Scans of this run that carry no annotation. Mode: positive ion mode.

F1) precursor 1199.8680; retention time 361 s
415.284;100.00,
416.286;24.84,
417.289;3.64,
433.293;7.59,
434.294;3.01,
807.575;48.41,
808.577;24.27,
809.579;5.65

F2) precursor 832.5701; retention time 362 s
155.009;2.44,
216.064;2.69,
268.262;3.44,
299.259;38.09,
300.262;7.02,
357.277;2.04,
379.224;3.41,
422.263;5.10,
440.278;100.00,
441.280;20.68,
442.285;3.04

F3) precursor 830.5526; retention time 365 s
155.009;7.86,
173.018;3.02,
198.049;3.45,
229.048;3.26,
268.265;5.63,
269.267;3.47,
299.258;36.60,
300.261;14.26,
301.266;3.08,
337.252;2.29,
373.272;2.92,
379.228;2.13,
383.333;3.58,
384.333;2.73,
413.260;3.13,
422.270;4.71,
423.262;2.02,
437.194;9.70,
438.195;7.15,
438.254;2.37,
440.276;100.00,
440.362;2.50,
441.277;20.83,
442.279;7.84,
443.291;2.21

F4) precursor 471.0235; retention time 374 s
98.981;7.12,
135.115;4.90,
147.119;3.66,
155.013;6.97,
161.131;3.51,
173.023;6.23,
191.181;5.58,
243.244;6.08,
245.005;3.56,
299.258;100.00,
300.261;23.28,
311.119;5.88,
325.125;4.84,
335.102;4.55,
353.114;8.06,
355.118;3.66,
371.125;10.38,
373.123;4.75,
379.225;6.18,
397.288;3.11,
433.047;5.78,
435.253;10.72,
435.317;4.90,
436.255;7.21,
453.262;7.07,
454.258;4.05,
469.020;8.26,
471.023;14.88

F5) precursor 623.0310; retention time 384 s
155.009;31.62,
234.977;15.57,
248.980;19.95,
250.917;11.03,
266.923;15.41,
270.919;20.43,
271.931;15.89,
285.946;13.46,
287.945;10.54,
288.929;15.41,
289.943;22.86,
290.929;23.02,
292.928;15.89,
309.008;14.43,
309.944;10.38,
331.954;56.58,
333.949;18.32,
350.939;16.86,
351.965;23.99,
353.951;16.21,
373.967;18.16,
393.970;33.39,
395.965;13.62,
413.978;39.73,
415.971;13.62,
455.986;36.64,
457.973;19.29,
475.996;38.42,
477.989;66.95,
478.976;16.86,
494.007;16.70,
540.008;87.89,
541.010;24.48,
558.016;34.87,
559.017;21.09,
623.029;100.00

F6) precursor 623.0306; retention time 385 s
125.990;19.73,
155.010;27.01,
206.972;12.60,
229.915;8.57,
245.937;9.48,
248.915;9.74,
249.985;12.85,
267.939;14.93,
269.935;22.46,
274.931;16.63,
287.945;16.10,
289.946;17.66,
290.928;26.74,
291.936;13.24,
311.942;14.41,
331.953;16.88,
332.957;8.44,
333.952;11.43,
351.965;24.02,
352.020;12.33,
361.219;9.74,
391.969;13.51,
393.969;34.27,
394.970;9.09,
413.974;24.92,
415.969;28.69,
455.988;19.34,
456.068;10.52,
457.984;14.80,
475.995;32.08,
477.987;37.27,
493.998;12.73,
540.004;73.89,
541.002;13.63,
558.014;30.25,
623.032;100.00

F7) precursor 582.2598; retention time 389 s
104.107;38.06,
297.163;37.84,
298.163;8.15,
299.160;11.46,
325.158;21.55,
326.160;13.67,
327.154;11.40,
343.169;40.94,
344.172;18.79,
345.170;17.13,
346.176;7.53,
399.193;8.15,
401.194;11.46,
523.191;7.73,
523.271;4.56,
524.182;5.52,
525.190;8.01,
580.274;4.83,
582.259;100.00

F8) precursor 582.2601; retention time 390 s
104.106;45.00,
204.931;8.67,
297.163;31.54,
298.168;8.92,
299.163;14.54,
300.164;8.01,
325.156;67.04,
326.163;14.54,
327.155;39.14,
328.163;9.58,
343.168;52.34,
344.170;20.40,
345.170;33.69,
346.169;6.52,
399.194;8.51,
401.202;5.29,
521.346;5.20,
523.186;10.16,
524.190;6.36,
582.260;100.00

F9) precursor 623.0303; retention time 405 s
123.996;13.96,
207.983;8.86,
211.034;17.22,
229.922;14.07,
267.939;13.47,
268.919;8.86,
269.937;12.74,
274.934;8.49,
286.936;14.93,
287.946;16.86,
289.941;18.94,
291.937;28.87,
329.963;12.13,
331.952;16.75,
333.006;9.70,
333.947;12.86,
349.965;8.49,
351.961;10.68,
352.944;8.73,
354.951;10.80,
393.968;42.94,
395.976;10.19,
411.977;11.65,
413.976;24.38,
415.970;15.17,
455.986;28.75,
475.993;23.90,
477.992;34.09,
495.988;12.98,
540.005;67.34,
541.004;17.60,
558.010;30.94,
559.015;13.96,
584.290;8.98,
621.297;32.40,
623.028;100.00

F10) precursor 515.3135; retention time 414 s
104.107;48.85,
146.982;25.37,
176.992;3.71,
184.072;9.96,
313.275;27.91,
314.275;4.31,
335.255;7.59,
415.219;4.31,
416.230;2.72,
419.251;2.85,
453.377;2.76,
459.248;100.00,
459.312;7.98,
460.251;11.47,
478.324;5.82,
496.370;2.80,
515.311;31.01

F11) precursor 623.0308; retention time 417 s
191.961;14.51,
206.972;13.66,
265.947;15.69,
267.940;21.59,
274.931;24.28,
287.943;16.02,
288.924;10.96,
289.941;14.33,
290.005;14.67,
290.925;16.53,
308.947;10.79,
309.949;14.51,
331.952;50.10,
333.948;12.14,
349.953;17.04,
351.960;25.97,
352.936;15.85,
353.950;13.66,
354.935;14.33,
355.237;10.63,
372.966;12.31,
391.972;24.62,
393.972;39.45,
396.955;17.54,
413.976;50.77,
414.966;14.84,
415.975;27.50,
455.984;65.78,
475.992;40.31,
477.990;83.29,
478.981;16.36,
540.004;100.00,
541.013;35.42,
558.017;69.51,
620.407;13.32,
623.031;92.41

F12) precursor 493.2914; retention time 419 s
98.984;29.71,
104.105;38.26,
125.000;20.43,
135.116;8.82,
149.131;6.03,
155.010;56.79,
159.115;10.26,
173.020;10.89,
184.073;100.00,
185.073;8.64,
229.045;15.31,
247.061;11.88,
248.248;7.56,
258.112;7.56,
313.274;8.46,
478.331;15.58

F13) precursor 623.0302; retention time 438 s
125.994;11.79,
164.959;11.79,
189.161;17.93,
206.963;13.89,
229.921;15.02,
245.931;12.11,
267.950;15.02,
271.936;14.54,
289.943;21.00,
291.937;17.29,
292.926;15.02,
331.949;38.13,
333.954;12.11,
349.967;17.29,
351.964;15.02,
353.955;18.74,
371.959;14.05,
393.969;42.01,
395.968;22.12,
413.977;27.62,
415.971;15.02,
417.970;16.16,
455.988;15.35,
457.005;16.64,
475.992;26.16,
477.987;22.46,
478.980;11.79,
540.003;100.00,
558.019;24.56,
559.018;15.35,
581.286;52.48,
582.280;17.93,
598.313;18.58,
599.284;27.30,
600.287;14.86,
623.032;90.81

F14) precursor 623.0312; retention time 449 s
125.990;22.54,
168.001;13.99,
176.997;11.68,
206.972;17.27,
265.008;14.15,
269.941;12.99,
274.926;18.26,
283.020;29.12,
288.944;12.01,
289.944;12.83,
290.924;11.85,
291.943;12.66,
309.955;12.34,
311.953;14.15,
331.957;11.52,
336.951;11.85,
341.304;32.58,
351.955;22.21,
352.940;18.10,
353.954;18.92,
371.965;12.17,
393.972;46.73,
394.968;15.47,
411.972;12.83,
413.975;30.59,
415.973;21.06,
427.993;11.02,
443.267;14.48,
455.987;32.25,
457.981;27.81,
475.989;37.18,
477.993;38.33,
540.003;100.00,
540.078;14.80,
558.013;26.66,
623.031;99.91

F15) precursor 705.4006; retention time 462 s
184.074;2.96,
359.291;3.17,
360.317;3.42,
429.318;5.13,
543.348;9.09,
543.421;2.67,
544.351;3.29,
657.309;4.29,
703.571;3.00,
705.403;100.00

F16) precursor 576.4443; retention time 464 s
123.115;4.10,
135.118;7.50,
149.131;13.85,
150.137;5.80,
151.111;7.87,
163.145;11.23,
164.152;5.06,
167.106;5.11,
169.122;4.83,
177.163;8.88,
181.123;7.96,
191.180;4.51,
195.139;19.06,
201.187;5.80,
205.157;5.89,
209.151;4.60,
215.177;4.74,
217.160;5.47,
223.168;6.12,
227.179;4.83,
249.183;8.79,
263.203;7.78,
323.273;8.75,
324.274;6.76,
341.283;20.20,
342.282;5.15,
359.292;100.00,
360.297;20.25,
361.293;5.43,
381.275;13.31,
382.275;10.26,
395.327;5.34,
399.285;56.30,
400.288;21.58,
556.390;5.02,
574.368;4.79

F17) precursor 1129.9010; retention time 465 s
135.117;2.45,
149.132;4.66,
163.149;3.49,
169.122;2.64,
177.164;2.87,
191.179;2.99,
195.138;4.20,
205.196;2.05,
209.154;3.09,
223.170;2.54,
237.186;2.14,
245.227;2.33,
249.186;3.56,
263.201;3.37,
277.216;2.67,
323.273;5.06,
341.283;14.28,
342.289;3.00,
359.296;100.00,
360.298;22.33,
361.300;2.88,
735.592;7.53,
736.593;3.09,
753.604;40.06,
754.605;21.14,
755.609;4.34

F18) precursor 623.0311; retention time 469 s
125.989;15.50,
248.972;12.83,
268.997;12.17,
269.939;23.82,
274.942;15.50,
289.943;27.82,
290.927;13.66,
309.950;10.50,
311.945;17.33,
319.228;19.33,
329.957;30.66,
330.947;12.17,
331.955;16.49,
351.957;26.32,
352.944;19.33,
353.953;20.00,
371.974;14.33,
393.971;58.49,
395.963;16.16,
413.976;46.34,
415.971;23.33,
438.311;10.83,
455.986;26.99,
456.998;12.66,
457.980;16.99,
475.995;29.99,
477.992;23.66,
478.999;17.66,
495.995;15.33,
529.103;16.49,
537.996;13.83,
540.006;100.00,
541.006;13.66,
558.012;35.15,
620.401;11.50,
623.030;58.49

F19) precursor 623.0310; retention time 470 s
168.000;16.26,
229.931;16.11,
246.982;8.67,
267.946;10.47,
268.982;9.78,
269.939;8.67,
287.952;8.95,
290.925;12.25,
307.955;14.60,
311.940;12.67,
331.955;10.19,
332.934;14.87,
351.960;16.67,
352.946;23.69,
373.960;18.86,
391.983;11.02,
393.978;18.60,
413.978;10.33,
415.972;11.43,
455.993;38.55,
457.982;10.74,
475.995;9.91,
477.990;58.82,
478.995;8.82,
540.007;35.39,
541.000;18.74,
558.010;19.56,
621.143;22.72,
623.031;100.00

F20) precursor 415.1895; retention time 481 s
133.104;6.50,
149.003;7.90,
161.020;5.65,
163.021;6.20,
172.028;5.47,
173.039;12.03,
185.038;9.23,
186.046;7.11,
187.053;13.06,
199.055;11.18,
203.056;6.26,
213.068;8.99,
226.074;5.10,
227.084;5.95,
229.088;8.56,
241.097;6.81,
243.061;5.10,
253.098;8.02,
271.206;4.92,
293.134;5.22,
295.148;73.34,
296.154;18.29,
297.146;23.57,
298.150;5.65,
323.145;40.09,
324.148;6.87,
325.137;19.92,
326.150;6.02,
341.153;39.26,
342.159;14.70,
343.154;22.84,
357.278;7.11,
397.181;7.96,
398.193;5.59,
399.181;8.02,
415.190;100.00

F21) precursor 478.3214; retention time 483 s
147.084;3.24,
165.092;18.49,
205.125;3.15,
329.205;4.94,
330.210;3.92,
339.221;4.75,
434.260;12.20,
449.279;3.15,
475.272;3.05,
478.322;100.00

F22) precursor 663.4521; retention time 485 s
149.128;5.91,
153.162;5.06,
163.114;7.35,
165.166;5.22,
179.141;6.39,
204.026;4.02,
245.226;10.13,
246.232;5.06,
249.053;3.98,
261.082;4.02,
263.237;17.96,
277.213;6.15,
279.231;14.10,
327.169;4.34,
341.139;6.95,
343.162;31.13,
344.164;7.64,
345.176;95.46,
346.176;15.27,
347.174;61.96,
347.275;4.58,
348.180;10.97,
349.172;15.39,
361.170;7.79,
361.214;4.10,
361.262;4.70,
363.189;50.88,
364.189;12.29,
365.186;22.09,
366.187;11.05,
367.183;7.59,
381.198;8.52,
383.197;4.50,
645.446;10.85,
647.438;6.63,
663.451;100.00

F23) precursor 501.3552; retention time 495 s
441.369;4.99,
447.251;2.64,
463.348;2.92,
465.369;3.45,
499.325;10.51,
501.354;100.00

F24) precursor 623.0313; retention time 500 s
152.068;14.16,
168.038;21.14,
171.115;13.94,
185.954;21.77,
204.973;16.27,
226.968;24.72,
247.936;14.79,
247.994;23.25,
287.946;15.01,
290.923;29.38,
292.932;19.45,
309.959;18.18,
329.961;19.86,
331.950;32.13,
351.959;28.94,
353.961;21.14,
354.942;15.42,
393.969;17.12,
411.993;19.66,
413.975;32.98,
414.963;16.90,
455.988;65.09,
456.032;21.34,
457.978;17.12,
476.000;20.71,
476.989;19.86,
477.992;45.64,
518.993;16.90,
538.003;13.53,
540.004;90.87,
541.006;20.93,
558.020;33.60,
605.389;17.12,
619.869;18.18,
620.439;18.60,
623.025;100.00

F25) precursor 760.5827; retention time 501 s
184.074;100.00,
760.584;22.34

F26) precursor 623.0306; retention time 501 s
125.995;11.41,
169.011;22.82,
184.967;13.77,
212.922;12.32,
245.940;16.31,
254.920;12.32,
269.938;15.04,
287.949;14.13,
289.941;17.94,
291.938;19.38,
331.949;16.85,
349.955;14.31,
351.966;21.37,
393.967;38.58,
413.973;22.82,
455.987;36.78,
457.980;13.77,
475.996;22.82,
477.986;35.15,
540.003;72.84,
541.009;18.48,
558.014;32.98,
620.437;20.47,
623.029;100.00

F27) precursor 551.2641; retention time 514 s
211.040;7.10,
421.204;5.69,
423.246;12.03,
435.223;6.34,
448.175;4.83,
451.253;10.57,
452.249;6.84,
463.206;4.13,
495.274;9.16,
508.243;3.27,
509.247;5.49,
523.270;11.32,
524.278;8.05,
531.241;3.72,
536.244;13.68,
551.262;100.00

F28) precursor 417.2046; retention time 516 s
146.009;3.36,
147.005;3.81,
149.003;4.37,
159.024;3.63,
163.019;6.63,
165.017;3.51,
165.091;3.12,
172.988;2.94,
173.037;3.09,
175.034;3.36,
183.021;2.98,
186.054;3.81,
187.050;4.52,
189.049;3.15,
199.054;2.80,
203.047;3.00,
215.088;5.83,
217.083;4.76,
227.081;5.15,
241.102;6.52,
255.112;3.09,
297.164;87.94,
298.167;16.58,
299.161;42.72,
300.168;7.02,
325.158;19.91,
326.160;4.61,
327.158;6.87,
328.154;2.94,
343.168;47.24,
344.172;7.73,
345.167;14.76,
399.195;15.44,
400.198;3.72,
401.196;5.09,
417.205;100.00

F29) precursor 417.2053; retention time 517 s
132.004;2.51,
145.008;2.29,
147.004;2.29,
149.002;4.17,
150.998;2.62,
158.013;2.86,
159.023;4.93,
161.000;2.91,
161.019;2.40,
162.007;2.51,
163.018;5.84,
173.040;2.51,
177.031;2.46,
179.028;2.55,
185.038;3.84,
186.995;2.84,
187.056;4.31,
199.056;3.55,
201.170;2.62,
215.085;6.77,
241.103;5.02,
243.104;3.29,
297.164;100.00,
298.167;18.42,
299.162;42.58,
300.166;6.08,
325.159;23.44,
326.160;2.97,
327.157;13.18,
343.169;30.69,
344.174;8.12,
345.167;13.18,
399.192;13.99,
400.197;5.82,
401.195;3.59,
417.206;73.14

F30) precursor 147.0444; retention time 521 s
103.956;52.00,
105.953;41.85,
121.967;100.00,
122.968;7.17,
123.876;3.25,
123.964;73.00,
131.963;34.47,
133.959;36.18

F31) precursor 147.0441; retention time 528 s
103.955;43.90,
105.954;23.69,
121.940;3.49,
121.966;90.53,
122.969;4.53,
123.964;100.00,
124.966;6.20,
131.961;40.06,
133.959;22.81,
144.982;5.36

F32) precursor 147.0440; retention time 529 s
103.955;53.32,
104.959;6.49,
105.953;34.25,
121.966;100.00,
122.969;4.93,
123.964;90.48,
124.970;4.29,
131.962;35.55,
133.960;38.60,
144.982;14.48

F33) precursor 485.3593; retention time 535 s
341.147;6.09,
343.145;8.25,
485.360;100.00

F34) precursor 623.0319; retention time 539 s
204.971;27.00,
247.930;25.93,
269.934;13.83,
289.946;31.10,
290.011;23.12,
291.940;19.66,
329.957;14.05,
331.949;18.36,
332.937;15.55,
354.946;18.15,
371.959;20.74,
373.964;18.15,
393.972;32.40,
394.972;17.71,
413.980;25.06,
415.970;43.86,
435.985;17.50,
455.986;20.96,
457.981;37.80,
475.989;22.26,
477.987;16.42,
478.969;22.26,
495.346;14.48,
519.995;16.42,
540.003;71.06,
558.014;40.40,
559.038;14.05,
623.030;100.00

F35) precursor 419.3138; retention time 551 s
135.115;4.99,
137.094;10.77,
165.091;100.00,
166.095;22.88,
300.177;8.63,
337.150;5.54,
376.184;5.30,
402.316;6.41,
417.266;8.00

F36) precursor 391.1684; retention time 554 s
117.070;3.09,
131.086;2.52,
140.976;2.55,
142.990;2.58,
143.087;3.42,
143.994;2.60,
145.099;2.40,
146.991;2.98,
154.994;2.29,
155.092;2.91,
157.008;3.14,
158.004;2.42,
158.985;4.90,
161.001;3.19,
171.023;6.48,
171.996;2.63,
173.007;4.74,
174.982;2.60,
175.002;3.19,
177.985;2.63,
183.026;3.39,
185.015;3.80,
187.015;3.78,
189.033;3.67,
191.034;2.80,
199.019;2.27,
199.146;2.55,
209.036;3.42,
211.055;4.21,
215.010;2.58,
223.018;2.73,
225.032;4.44,
251.093;2.60,
373.159;2.32,
389.267;6.45,
391.169;100.00

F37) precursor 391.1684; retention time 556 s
105.072;3.77,
123.043;8.20,
136.986;2.78,
140.978;4.60,
143.087;3.56,
145.101;5.29,
146.988;3.64,
149.020;4.68,
158.988;6.76,
162.011;3.69,
163.018;3.03,
171.020;5.94,
171.118;2.78,
173.002;4.38,
174.982;3.30,
183.021;4.64,
189.018;7.33,
197.004;8.02,
203.028;2.91,
209.036;2.86,
211.053;6.90,
215.006;3.08,
225.033;4.38,
237.063;4.29,
264.081;3.25,
295.100;3.56,
307.121;4.47,
327.155;3.99,
373.164;3.73,
375.329;3.81,
391.170;100.00

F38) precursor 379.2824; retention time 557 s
121.098;3.69,
313.150;4.20,
315.162;6.81,
333.175;6.27,
356.189;3.69,
377.268;17.24,
379.282;100.00

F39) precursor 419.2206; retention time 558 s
119.086;4.12,
133.101;3.66,
145.008;11.38,
148.998;8.64,
159.025;3.83,
161.021;6.46,
172.986;8.58,
187.055;4.46,
229.096;3.83,
299.179;97.41,
300.182;39.23,
301.178;39.60,
305.240;3.72,
327.175;22.42,
328.181;5.72,
329.175;4.46,
345.184;43.99,
346.188;14.42,
347.184;15.97,
401.214;5.04,
401.257;5.32,
419.222;100.00

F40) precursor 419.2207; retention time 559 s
137.002;3.37,
145.010;3.33,
147.027;2.09,
151.017;3.14,
158.993;3.69,
159.023;3.04,
161.024;2.48,
163.018;2.35,
175.040;2.16,
177.031;2.06,
179.032;2.45,
187.054;4.57,
189.052;3.79,
201.071;8.30,
203.069;5.16,
217.103;2.32,
229.101;7.03,
299.179;100.00,
300.184;13.56,
301.178;29.37,
302.179;6.17,
327.174;20.64,
328.180;7.75,
329.169;11.76,
345.186;33.01,
346.187;10.72,
347.183;20.13,
348.186;7.35,
363.190;2.42,
401.214;10.29,
402.213;2.81,
403.210;6.89,
404.216;3.82,
419.221;78.86

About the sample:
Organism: Homo sapiens
Instrument: maXis
Study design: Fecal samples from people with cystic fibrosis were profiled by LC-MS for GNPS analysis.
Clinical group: cystic fibrosis
Material: feces
Data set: CF Fecal study
MassIVE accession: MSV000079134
